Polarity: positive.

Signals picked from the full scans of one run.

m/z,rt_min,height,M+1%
240.464,2.17,1.1e2,-
284.959,2.17,1.0e2,-
372.909,2.17,7.4e1,-
376.900,2.17,6.2e1,-
241.462,2.17,6.2e1,-
241.931,2.18,1.3e2,-
419.044,2.18,8.9e1,-
401.926,2.18,8.6e1,-
355.070,2.18,7.9e1,19
321.045,2.20,5.4e1,-
153.051,2.20,5.1e1,-
297.082,2.21,5.1e1,-
254.159,2.22,4.1e1,-
142.990,2.22,7.1e1,-
186.971,2.23,1.6e2,-
140.994,2.23,1.2e2,-
323.062,2.23,7.6e1,-
128.952,2.24,5.7e1,-
286.138,2.25,1.5e2,-
182.963,2.25,5.9e1,-
140.951,2.26,6.1e1,-
382.837,2.26,4.2e1,-
178.124,2.27,1.2e2,-
154.967,2.28,8.1e1,-
405.017,2.28,7.2e1,-
325.135,2.28,4.1e1,-
502.067,2.29,6.5e1,-
504.063,2.29,4.1e1,-
403.019,2.30,1.3e2,-
354.002,2.30,7.7e1,-
101.041,2.30,5.2e1,-
229.996,2.31,5.1e1,-
247.988,2.32,1.5e2,-
322.210,2.32,9.0e1,-
177.054,2.32,6.7e1,-
180.019,2.32,6.3e1,-
148.057,2.32,5.6e1,-
262.990,2.32,4.6e1,-
184.017,2.32,4.1e1,-
442.050,2.33,1.0e2,-
667.065,2.33,9.6e1,-
129.037,2.33,8.6e1,-
520.008,2.33,8.2e1,-
249.983,2.33,7.4e1,-
168.047,2.33,7.2e1,-
131.011,2.33,7.2e1,-
148.061,2.33,5.8e1,-
262.007,2.33,5.0e1,-
393.043,2.33,4.7e1,-
174.019,2.33,4.1e1,-
130.051,2.33,4.0e1,-
224.077,2.33,1.3e2,-
206.067,2.33,1.1e2,17
174.093,2.33,1.0e2,-
386.123,2.33,9.2e1,-
279.996,2.33,6.5e1,-
147.937,2.33,6.3e1,-
371.124,2.33,6.2e1,-
444.047,2.33,5.7e1,-
180.069,2.33,5.7e1,-
147.048,2.34,1.6e2,-
138.982,2.34,9.1e1,-
165.060,2.34,5.6e1,-
262.002,2.34,5.1e1,-
245.985,2.34,4.2e1,-
125.967,2.35,5.4e1,-
339.058,2.35,4.3e1,-
164.071,2.36,8.1e1,-
130.968,2.36,5.1e1,-
192.064,2.36,4.6e1,-
186.969,2.39,1.2e2,-
380.835,2.39,4.3e1,-
382.842,2.39,3.9e1,-
247.125,2.40,5.6e1,-
137.964,2.41,5.5e1,-
149.931,2.42,5.8e1,-
536.966,2.44,1.0e2,28
145.052,2.44,5.3e1,-
535.965,2.44,4.2e1,-
386.110,2.45,1.6e2,-
523.980,2.45,9.8e1,-
147.064,2.45,8.1e1,-
401.096,2.45,5.4e1,-
145.048,2.45,5.0e1,-
399.081,2.46,4.6e1,-
131.050,2.49,1.3e2,-
630.141,2.49,6.8e1,-
149.061,2.49,5.4e1,-
394.195,2.49,4.6e1,-
485.211,2.50,1.8e2,-
686.056,2.50,6.2e1,-
103.054,2.50,4.6e1,-
197.043,2.50,9.9e1,-
236.133,2.50,5.4e1,-
683.046,2.50,4.9e1,-
519.972,2.51,8.8e1,-
535.959,2.51,5.0e1,-
178.047,2.51,4.9e1,-
237.032,2.51,4.6e1,-
685.046,2.51,4.3e1,-
369.108,2.52,1.7e2,-
368.089,2.52,1.2e2,-
524.974,2.52,1.2e2,-
291.111,2.52,8.9e1,-
367.091,2.52,7.3e1,-
463.964,2.52,6.1e1,-
513.982,2.52,6.0e1,-
383.090,2.52,5.8e1,-
366.082,2.52,5.2e1,-
205.044,2.52,5.0e1,-
532.957,2.52,4.6e1,-
239.046,2.52,3.9e1,-
534.962,2.53,1.4e2,-
536.970,2.53,1.3e2,27
224.055,2.53,1.0e2,-
319.999,2.53,7.3e1,-
207.060,2.53,4.5e1,-
236.947,2.53,4.3e1,-
142.993,2.54,6.7e1,-
344.081,2.54,5.6e1,-
163.983,2.55,7.0e1,-
186.956,2.55,6.9e1,-
851.073,2.55,4.3e1,-
434.853,2.56,8.6e1,-
460.195,2.56,4.4e1,-
432.858,2.57,7.6e1,-
267.990,2.57,5.1e1,-
117.101,2.57,4.0e1,-
265.995,2.58,1.4e2,-
717.119,2.58,6.4e1,-
342.117,2.58,4.4e1,-
161.062,2.59,1.2e2,-
169.051,2.59,7.2e1,-
132.085,2.59,4.8e1,-
194.085,2.60,9.5e1,-
140.952,2.62,7.5e1,-
177.054,2.62,4.4e1,-
114.958,2.63,6.2e1,-
147.934,2.63,5.7e1,-
202.107,2.64,6.7e1,-
495.148,2.64,6.4e1,-
383.844,2.65,4.2e1,-
271.065,2.67,1.7e2,-
261.075,2.67,4.3e1,-
307.077,2.68,8.9e1,-
297.083,2.68,4.4e1,-
125.966,2.69,5.9e1,-
186.970,2.70,1.5e2,-
139.988,2.70,7.7e1,-
178.989,2.70,5.2e1,-
158.081,2.71,7.7e1,-
140.955,2.71,7.2e1,-
137.964,2.71,5.9e1,-
182.963,2.71,5.7e1,-
471.102,2.71,1.6e2,-
101.507,2.72,5.9e1,-
297.078,2.77,5.1e1,-
362.974,2.77,5.9e1,-
373.970,2.77,5.6e1,-
359.971,2.77,5.5e1,-
361.974,2.77,4.5e1,-
382.134,2.77,4.1e1,-
240.088,2.78,1.8e2,-
879.240,2.78,1.7e2,39
852.115,2.78,1.1e2,-
770.103,2.78,1.0e2,43
698.077,2.78,1.0e2,34
1019.115,2.78,9.7e1,-
575.027,2.78,8.8e1,-
773.105,2.78,8.3e1,-
721.122,2.78,7.5e1,42
190.108,2.78,7.1e1,-
204.105,2.78,6.8e1,-
363.971,2.78,6.3e1,-
1552.135,2.78,5.8e1,-
449.065,2.78,5.5e1,-
748.053,2.78,5.3e1,-
252.970,2.78,5.3e1,-
480.102,2.78,5.2e1,-
959.207,2.78,4.9e1,-
1143.009,2.78,4.9e1,-
727.127,2.78,4.8e1,-
145.048,2.78,4.5e1,-
777.083,2.78,4.4e1,-
1141.004,2.78,4.3e1,-
529.012,2.78,4.3e1,-
460.060,2.78,4.2e1,-
373.963,2.78,4.1e1,-
367.124,2.79,2.0e2,-
850.119,2.79,1.6e2,-
935.170,2.79,1.5e2,41
170.100,2.79,1.5e2,-
365.969,2.79,8.3e1,-
1013.117,2.79,7.0e1,-
171.106,2.79,6.4e1,-
438.098,2.79,6.3e1,-
938.150,2.79,4.5e1,-
939.149,2.79,4.3e1,-
298.004,2.80,6.5e1,-
451.051,2.80,4.9e1,-
